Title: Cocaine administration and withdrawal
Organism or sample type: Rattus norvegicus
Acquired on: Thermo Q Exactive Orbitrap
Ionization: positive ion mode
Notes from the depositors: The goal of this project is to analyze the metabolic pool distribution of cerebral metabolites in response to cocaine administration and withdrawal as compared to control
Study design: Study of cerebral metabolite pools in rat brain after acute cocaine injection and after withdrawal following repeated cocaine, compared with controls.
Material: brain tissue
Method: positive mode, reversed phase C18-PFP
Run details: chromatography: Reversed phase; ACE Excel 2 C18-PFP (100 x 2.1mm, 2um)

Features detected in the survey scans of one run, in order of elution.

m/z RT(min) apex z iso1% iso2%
182.0 1.18 4.9e4 - - -
88.2 1.18 4.4e4 - - -
105.1 1.18 4.0e4 - - -
164.1 1.18 3.9e4 - - -
209.1 1.18 2.2e4 - - -
94.2 1.19 8.4e4 - - -
175.1 1.19 3.0e4 - - -
80.2 1.19 9.7e4 - - -
143.2 1.19 3.2e4 - - -
227.9 1.19 2.5e4 - - -
596.4 1.21 2.1e4 - - -
670.3 1.21 2.1e4 - - -
96.2 1.21 6.9e4 - - -
144.3 1.21 3.5e4 - - -
236.0 1.21 2.9e4 - - -
594.2 1.21 2.9e4 - - -
429.1 1.21 2.6e4 - - -
211.1 1.21 2.4e4 - - -
81.2 1.21 2.2e4 - - -
319.2 1.21 2.2e4 - - -
576.9 1.22 3.1e4 1 21 -
372.1 1.22 2.6e4 - - -
283.2 1.22 2.1e4 - - -
675.3 1.23 9.2e4 1 27 -
648.8 1.23 7.0e4 1 26 -
684.4 1.23 2.2e4 - - -
204.1 1.24 4.7e4 - - -
758.7 1.24 2.6e4 - - -
262.2 1.24 2.2e4 1 25 -
730.0 1.25 9.2e4 1 42 -
811.0 1.25 8.2e4 1 51 -
837.1 1.25 7.8e4 - - -
837.7 1.25 6.4e4 1 48 -
972.9 1.25 3.4e4 1 67 -
847.2 1.25 3.0e4 1 52 -
846.4 1.25 2.4e4 - - -
766.1 1.25 2.3e4 1 47 -
406.1 1.25 2.2e4 1 41 -
819.3 1.26 1.0e5 - - -
892.0 1.26 4.2e4 1 86 22
338.7 1.26 3.0e4 1 35 -
324.1 1.26 2.6e4 - - -
928.4 1.26 2.6e4 - - -
304.2 1.26 2.3e4 - - -
360.2 1.27 6.7e4 - - -
900.4 1.27 6.4e4 - - -
999.5 1.27 5.7e4 - - -
998.9 1.27 3.7e4 - - -
905.0 1.27 2.9e4 - - -
897.3 1.27 2.3e4 - - -
401.3 1.27 2.1e4 - - -
977.1 1.28 7.3e4 - - -
977.8 1.28 5.8e4 - - -
986.3 1.28 4.8e4 - - -
305.0 1.28 2.7e4 - - -
138.4 1.28 5.3e4 - - -
902.6 1.28 4.9e4 - - -
279.4 1.28 2.7e4 - - -
205.2 1.29 4.3e4 - - -
244.2 1.29 2.3e4 - - -
330.0 1.30 1.0e5 - - -
360.5 1.30 5.8e4 - - -
353.1 1.30 5.8e4 - - -
464.7 1.30 5.6e4 1 27 -
177.2 1.30 4.7e4 - - -
376.2 1.30 4.5e4 1 34 -
346.8 1.30 3.4e4 - - -
83.0 1.30 3.4e4 - - -
444.3 1.30 2.8e4 - - -
442.2 1.30 2.7e4 - - -
240.4 1.30 9.2e4 - - -
348.1 1.30 7.6e4 1 18 -
449.9 1.30 6.7e4 - - -
208.2 1.30 3.7e4 - - -
253.2 1.30 3.5e4 - - -
303.3 1.30 3.3e4 - - -
290.2 1.30 2.5e4 - - -
255.2 1.30 2.3e4 - - -
448.7 1.31 1.0e5 - - -
368.6 1.31 3.9e4 - - -
383.3 1.31 2.7e4 - - -
465.0 1.31 2.4e4 - - -
254.2 1.31 2.1e4 - - -
148.1 1.32 7.8e4 - - -
146.3 1.32 5.5e4 - - -
213.1 1.32 3.9e4 - - -
282.1 1.32 5.5e4 - - -
283.2 1.32 2.9e4 - - -
201.1 1.32 2.7e4 - - -
193.2 1.33 7.8e4 - - -
157.2 1.33 5.0e4 - - -
385.1 1.33 4.0e4 - - -
276.2 1.33 3.2e4 - - -
189.2 1.33 3.1e4 - - -
219.2 1.33 2.7e4 - - -
315.0 1.33 2.5e4 - - -
393.0 1.33 2.3e4 - - -
262.1 1.34 6.6e4 1 16 -
476.5 1.34 3.3e4 - - -
433.9 1.34 3.1e4 - - -
749.7 1.34 2.9e4 - - -
755.1 1.34 2.8e4 - - -
452.3 1.34 2.1e4 - - -
261.4 1.34 4.8e4 - - -
668.3 1.34 4.7e4 - - -
370.3 1.34 4.1e4 - - -
614.0 1.34 4.0e4 - - -
329.6 1.34 3.6e4 - - -
614.7 1.34 2.9e4 - - -
914.0 1.34 2.6e4 - - -
511.3 1.34 2.2e4 - - -
610.2 1.34 2.2e4 - - -
267.3 1.34 2.1e4 - - -
366.8 1.35 8.7e4 1 37 -
424.9 1.35 5.0e4 - - -
421.2 1.35 3.5e4 1 27 27
206.2 1.36 8.0e4 - - -
207.0 1.36 4.3e4 - - -
299.0 1.36 3.8e4 1 22 27
278.1 1.36 5.9e4 - - -
344.1 1.36 5.8e4 1 28 -
400.1 1.36 5.4e4 - - -
234.9 1.36 4.7e4 - - -
255.3 1.37 9.1e4 1 28 -
100.2 1.37 3.2e4 - - -
579.3 1.37 2.5e4 - - -
508.1 1.37 2.2e4 - - -
290.4 1.37 2.2e4 - - -
303.9 1.37 2.1e4 - - -
510.1 1.38 3.4e4 - - -
440.0 1.38 3.3e4 1 24 -
232.1 1.38 2.8e4 - - -
549.2 1.38 3.0e4 - - -
382.0 1.38 2.8e4 - - -
530.3 1.38 2.7e4 1 43 -
482.5 1.38 2.4e4 1 42 -
314.2 1.38 2.2e4 - - -
383.1 1.39 7.5e4 1 30 -
150.2 1.39 6.0e4 - - -
353.6 1.39 5.1e4 1 38 -
236.1 1.39 4.6e4 - - -
408.0 1.39 4.1e4 - - -
101.2 1.39 4.0e4 - - -
141.2 1.39 3.7e4 - - -
593.6 1.39 3.3e4 1 27 -
253.0 1.39 3.1e4 - - -
180.1 1.40 8.6e4 - - -
198.1 1.40 8.3e4 - - -
226.2 1.40 5.6e4 - - -
218.1 1.40 3.8e4 - - -
319.2 1.40 2.8e4 - - -
311.0 1.40 2.7e4 - - -
402.0 1.40 2.6e4 1 43 -
159.2 1.40 2.5e4 - - -
323.1 1.40 2.3e4 - - -
281.2 1.40 2.1e4 - - -
335.0 1.40 3.4e4 - - -
287.1 1.40 3.2e4 - - -
212.2 1.40 2.4e4 - - -
389.3 1.40 2.3e4 - - -
388.2 1.40 2.3e4 - - -
375.1 1.40 2.2e4 - - -
250.1 1.40 2.2e4 - - -
230.1 1.41 6.8e4 - - -
364.1 1.41 3.3e4 1 34 -
221.0 1.41 3.1e4 - - -
289.1 1.41 2.6e4 - - -
260.2 1.42 3.9e4 - - -
430.1 1.42 3.3e4 - - -
172.1 1.42 2.7e4 - - -
99.2 1.42 2.5e4 - - -
208.1 1.42 5.4e4 - - -
276.0 1.42 5.0e4 - - -
95.3 1.42 4.0e4 - - -
339.2 1.42 3.2e4 - - -
175.1 1.43 4.0e4 - - -
190.1 1.43 3.9e4 - - -
348.2 1.43 2.6e4 - - -
210.9 1.44 6.4e4 - - -
209.9 1.44 3.3e4 - - -
420.0 1.44 3.1e4 - - -
305.0 1.45 6.8e4 1 23 14
176.2 1.45 4.3e4 - - -
468.9 1.45 4.2e4 - - -
343.1 1.45 3.7e4 - - -
98.0 1.45 3.1e4 - - -
406.8 1.45 1.0e5 1 30 -
342.0 1.45 2.4e4 - - -
455.1 1.45 2.4e4 - - -
346.1 1.45 2.3e4 - - -
501.0 1.46 9.4e4 1 38 -
503.2 1.46 8.8e4 1 32 20
446.2 1.46 4.3e4 1 34 23
362.0 1.46 2.6e4 - - -
519.1 1.46 2.1e4 1 39 -
223.9 1.47 7.8e4 - - -
288.3 1.47 7.4e4 - - -
700.0 1.47 6.8e4 1 36 9
237.1 1.47 4.9e4 - - -
293.9 1.47 4.3e4 - - -
299.9 1.47 1.0e5 1 25 -
192.0 1.47 6.7e4 - - -
333.8 1.47 6.4e4 - - -
280.2 1.47 4.5e4 - - -
216.3 1.47 3.2e4 - - -
352.1 1.47 3.2e4 - - -
203.1 1.47 3.0e4 - - -
315.2 1.47 2.7e4 - - -
259.2 1.47 2.4e4 - - -
245.1 1.48 3.1e4 - - -
593.1 1.49 3.5e4 1 33 -
566.9 1.50 7.6e4 - - -
834.6 1.50 3.4e4 1 30 -
431.1 1.50 8.1e4 1 16 -
176.2 1.50 6.7e4 - - -
138.2 1.51 9.2e4 - - -
302.9 1.51 5.4e4 - - -
669.9 1.51 5.2e4 - - -
698.1 1.51 4.7e4 - - -
642.0 1.51 3.0e4 - - -
417.7 1.51 2.2e4 - - -
329.0 1.51 2.1e4 - - -
564.8 1.51 7.6e4 - - -
226.8 1.51 6.0e4 - - -
398.9 1.51 5.7e4 - - -
250.0 1.51 2.4e4 - - -
224.1 1.52 5.9e4 - - -
564.4 1.52 5.5e4 - - -
297.1 1.52 4.4e4 - - -
727.2 1.52 3.9e4 - - -
561.6 1.52 3.2e4 - - -
661.0 1.52 3.1e4 - - -
302.2 1.52 2.7e4 - - -
248.1 1.52 2.1e4 - - -
375.1 1.53 7.5e4 1 21 -
193.0 1.53 3.0e4 - - -
191.3 1.53 2.5e4 - - -
192.0 1.54 8.6e4 - - -
83.0 1.54 3.2e4 - - -
301.0 1.54 2.8e4 - - -
545.7 1.54 2.2e4 - - -
299.8 1.54 7.8e4 - - -
379.9 1.54 7.6e4 - - -
257.2 1.54 5.1e4 - - -
255.6 1.54 4.9e4 - - -
510.1 1.54 4.5e4 1 40 13
397.1 1.54 3.0e4 - - -
272.2 1.54 2.7e4 1 21 -
287.0 1.54 2.2e4 - - -
276.0 1.55 3.1e4 - - -
268.0 1.55 3.1e4 - - -
372.1 1.55 3.0e4 - - -
245.1 1.55 2.6e4 - - -
277.0 1.55 2.2e4 - - -
146.2 1.56 6.1e4 - - -
281.1 1.56 6.8e4 1 19 -
467.7 1.57 8.4e4 - - -
316.8 1.57 7.4e4 - - -
140.2 1.57 6.9e4 - - -
340.2 1.57 4.6e4 1 30 -
284.0 1.58 6.5e4 - - -
318.1 1.58 4.6e4 - - -
252.2 1.58 2.4e4 - - -
334.8 1.58 2.2e4 - - -
271.1 1.58 8.0e4 - - -
209.2 1.58 2.9e4 - - -
237.1 1.59 5.9e4 - - -
103.2 1.59 5.0e4 - - -
485.4 1.59 4.6e4 1 33 -
510.1 1.59 3.5e4 - - -
374.1 1.59 2.1e4 - - -
194.1 1.60 6.8e4 - - -
243.2 1.60 5.9e4 - - -
189.1 1.60 4.4e4 - - -
190.2 1.60 3.8e4 - - -
91.2 1.60 5.1e4 - - -
472.9 1.60 2.8e4 1 35 -
369.2 1.60 2.1e4 - - -
489.0 1.61 6.5e4 1 25 8
226.2 1.61 5.2e4 - - -
188.0 1.61 4.6e4 - - -
472.2 1.62 2.7e4 - - -
466.9 1.62 2.6e4 - - -
221.1 1.62 3.8e4 - - -
393.1 1.63 8.7e4 1 16 13
327.2 1.63 3.7e4 1 23 -
405.0 1.63 2.7e4 - - -
346.1 1.64 6.7e4 1 33 -
455.2 1.64 4.6e4 - - -
259.1 1.64 2.8e4 - - -
339.2 1.64 2.4e4 - - -
228.1 1.64 2.4e4 - - -
389.1 1.64 2.2e4 - - -
325.2 1.64 2.2e4 - - -
227.0 1.64 5.3e4 - - -
253.2 1.64 5.2e4 - - -
456.0 1.64 5.2e4 - - -
234.1 1.65 5.8e4 - - -
264.1 1.65 4.5e4 - - -
182.1 1.66 3.9e4 - - -
257.1 1.66 3.7e4 - - -
200.1 1.66 2.9e4 - - -
214.9 1.66 4.1e4 - - -
365.0 1.66 3.1e4 - - -
214.1 1.66 2.6e4 - - -
302.2 1.67 7.2e4 1 19 -
298.1 1.67 4.4e4 - - -
319.3 1.67 2.1e4 - - -
157.2 1.68 3.7e4 - - -
179.2 1.69 8.8e4 - - -
315.2 1.69 5.4e4 - - -
411.9 1.69 4.7e4 - - -
205.1 1.69 3.9e4 - - -
481.6 1.69 3.8e4 - - -
80.3 1.69 3.1e4 - - -
232.1 1.69 2.3e4 - - -
158.2 1.69 2.3e4 - - -
218.1 1.69 3.7e4 - - -
293.1 1.69 3.2e4 - - -
117.2 1.69 3.2e4 - - -
348.2 1.70 8.1e4 1 23 -
226.1 1.70 3.8e4 - - -
460.1 1.70 3.2e4 1 31 24
339.1 1.70 2.8e4 - - -
373.2 1.70 2.1e4 - - -
217.1 1.71 5.6e4 - - -
404.1 1.71 2.6e4 - - -
100.2 1.72 6.8e4 - - -
283.1 1.72 3.3e4 - - -
413.2 1.72 5.8e4 1 28 27
243.2 1.72 5.6e4 - - -
366.1 1.72 5.0e4 1 39 -
150.1 1.73 8.3e4 - - -
411.3 1.73 5.5e4 1 41 -
485.4 1.73 5.3e4 1 40 15
165.0 1.73 3.5e4 - - -
279.1 1.73 3.5e4 - - -
536.1 1.73 3.1e4 1 24 -
267.1 1.73 2.5e4 - - -
225.1 1.73 2.2e4 - - -
574.3 1.74 5.3e4 1 14 -
149.1 1.74 2.8e4 - - -
364.1 1.74 2.2e4 - - -
269.1 1.74 9.5e4 - - -
297.3 1.74 2.5e4 - - -
152.2 1.75 4.8e4 - - -
223.2 1.76 6.4e4 - - -
282.9 1.77 7.6e4 1 17 -
300.9 1.77 7.2e4 - - -
265.8 1.77 5.8e4 - - -
216.1 1.77 5.3e4 - - -
377.8 1.77 2.9e4 - - -
247.2 1.77 2.2e4 - - -
204.1 1.78 4.5e4 - - -
202.0 1.78 4.2e4 - - -
104.2 1.78 2.6e4 - - -
201.1 1.79 8.3e4 - - -
250.2 1.79 6.9e4 - - -
184.1 1.79 5.3e4 - - -
220.1 1.79 5.1e4 - - -
228.2 1.79 4.2e4 - - -
455.2 1.79 2.9e4 - - -
243.0 1.79 2.8e4 - - -
229.0 1.79 2.3e4 - - -
423.9 1.80 3.7e4 - - -
423.6 1.80 4.2e4 1 27 -
177.0 1.80 3.3e4 - - -
261.1 1.80 2.6e4 - - -
290.2 1.80 2.4e4 - - -
105.1 1.81 4.0e4 - - -
222.2 1.81 3.5e4 - - -
203.0 1.81 2.7e4 - - -
122.1 1.81 2.2e4 - - -
237.1 1.81 2.1e4 - - -
354.1 1.82 4.2e4 - - -
332.1 1.82 3.9e4 - - -
333.2 1.82 3.7e4 - - -
334.2 1.82 2.4e4 - - -
257.0 1.83 6.9e4 - - -
384.8 1.83 6.7e4 - - -
251.1 1.83 1.1e5 - - -
185.3 1.83 7.3e4 - - -
161.1 1.84 3.4e4 - - -
264.1 1.84 2.7e4 - - -
231.2 1.85 3.3e4 - - -
324.2 1.85 2.7e4 - - -
586.5 1.85 7.1e4 1 15 -
404.1 1.85 4.0e4 - - -
532.5 1.85 4.0e4 1 41 -
341.2 1.85 2.9e4 - - -
308.1 1.85 2.7e4 - - -
342.9 1.85 2.5e4 - - -
288.1 1.85 2.4e4 - - -
128.3 1.86 7.1e4 - - -
233.9 1.86 6.6e4 - - -
341.9 1.86 5.8e4 - - -
287.1 1.86 3.0e4 - - -
346.1 1.87 9.3e4 - - -
144.2 1.87 5.3e4 - - -
345.2 1.87 4.3e4 - - -
